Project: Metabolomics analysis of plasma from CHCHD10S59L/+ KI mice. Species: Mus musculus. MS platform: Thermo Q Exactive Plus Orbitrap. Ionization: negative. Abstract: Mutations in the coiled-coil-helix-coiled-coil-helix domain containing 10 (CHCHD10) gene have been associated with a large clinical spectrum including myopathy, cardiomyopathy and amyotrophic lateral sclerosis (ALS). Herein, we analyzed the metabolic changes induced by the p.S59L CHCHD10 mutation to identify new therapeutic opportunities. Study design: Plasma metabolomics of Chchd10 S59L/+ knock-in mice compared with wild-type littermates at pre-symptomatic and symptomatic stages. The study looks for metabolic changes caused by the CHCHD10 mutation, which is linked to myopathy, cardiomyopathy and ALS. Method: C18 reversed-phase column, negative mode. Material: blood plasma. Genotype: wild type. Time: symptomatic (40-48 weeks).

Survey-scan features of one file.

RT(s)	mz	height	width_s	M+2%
858	283.264	1.9e5	4	-
859	100.925	4.0e5	6	-
859	267.233	3.7e5	3	-
859	582.881	3.0e5	7	-
859	327.254	2.6e5	2	-
859	362.941	2.4e5	7	-
859	367.159	2.3e5	3	-
859	396.892	2.0e5	8	-
859	752.473	2.7e5	6	-
859	666.400	2.4e5	4	-
860	698.426	8.6e5	4	-
860	636.389	1.2e6	6	-
860	449.151	8.0e5	11	-
860	552.368	6.2e5	7	-
861	145.923	2.4e5	12	-
861	217.952	2.0e5	11	-
862	847.547	3.0e5	5	-
862	585.357	2.4e5	3	-
862	553.372	2.1e5	7	-
862	499.413	4.8e5	2	-
862	341.306	4.5e5	2	-
862	89.023	1.1e6	36	-
862	429.302	4.0e5	3	-
862	451.343	2.2e5	3	-
863	397.237	2.9e5	2	-
863	224.185	2.1e5	13	-
863	560.330	2.5e5	7	-
863	117.918	1.1e6	2	-
863	558.334	9.0e5	6	-
863	698.321	6.2e5	6	-
863	638.357	5.3e5	7	-
863	401.310	2.5e5	9	-
863	626.322	2.4e5	6	-
863	308.260	2.3e5	2	-
864	508.341	1.0e6	6	6
864	654.309	7.6e5	6	-
864	640.293	5.4e5	6	-
864	850.547	5.2e5	7	-
864	224.129	5.1e5	7	-
864	187.941	3.0e5	10	-
864	772.326	7.9e5	7	-
864	231.932	7.2e5	11	-
864	391.289	6.4e5	12	-
864	256.156	6.0e5	8	-
864	622.373	3.7e5	7	-
864	173.925	3.6e5	10	-
864	722.296	1.9e5	7	-
865	395.278	5.4e5	2	-
865	117.918	1.0e6	3	-
865	699.326	2.5e5	5	-
865	834.296	2.1e5	6	-
865	377.273	4.8e5	38	-
865	766.309	3.8e5	6	-
865	840.313	3.7e5	6	-
865	655.312	2.8e5	6	-
865	559.337	2.3e5	6	-
866	851.550	2.4e5	6	-
867	459.196	1.2e6	3	5
867	301.239	4.0e5	2	-
867	511.474	3.4e5	2	-
867	595.426	2.8e5	3	-
868	533.456	1.0e6	2	6
868	453.179	9.1e5	3	-
868	117.918	8.9e5	1	-
868	527.183	6.5e5	4	-
868	594.397	6.0e5	1	-
868	521.167	5.4e5	4	-
868	610.392	5.1e5	2	22
868	601.444	5.0e5	2	-
868	589.154	4.9e5	5	-
868	353.164	3.8e5	4	-
868	442.167	3.7e5	8	-
868	669.431	3.6e5	2	12
868	663.414	3.3e5	3	-
868	437.201	2.3e5	5	-
868	731.402	2.1e5	3	-
868	652.402	2.0e5	1	-
868	737.419	2.2e5	3	-
868	613.399	2.0e5	3	44
868	373.236	2.7e5	4	-
868	595.171	3.8e5	4	-
868	454.183	2.0e5	3	-
869	403.164	3.7e5	6	-
869	399.254	4.5e5	2	-
870	447.333	4.8e5	2	-
870	663.159	2.1e5	5	-
870	384.162	3.9e5	5	-
870	329.249	1.1e6	3	-
871	362.941	2.8e5	7	-
871	281.143	2.4e5	10	-
871	375.255	6.8e5	3	-
871	588.899	3.2e5	8	-
871	400.156	2.6e5	3	-
871	396.891	2.1e5	7	-
872	678.436	5.9e5	5	10
872	479.375	2.7e5	3	-
872	732.447	2.5e5	7	-
872	766.309	2.4e5	6	-
873	498.931	7.4e5	9	-
873	772.326	6.4e5	7	-
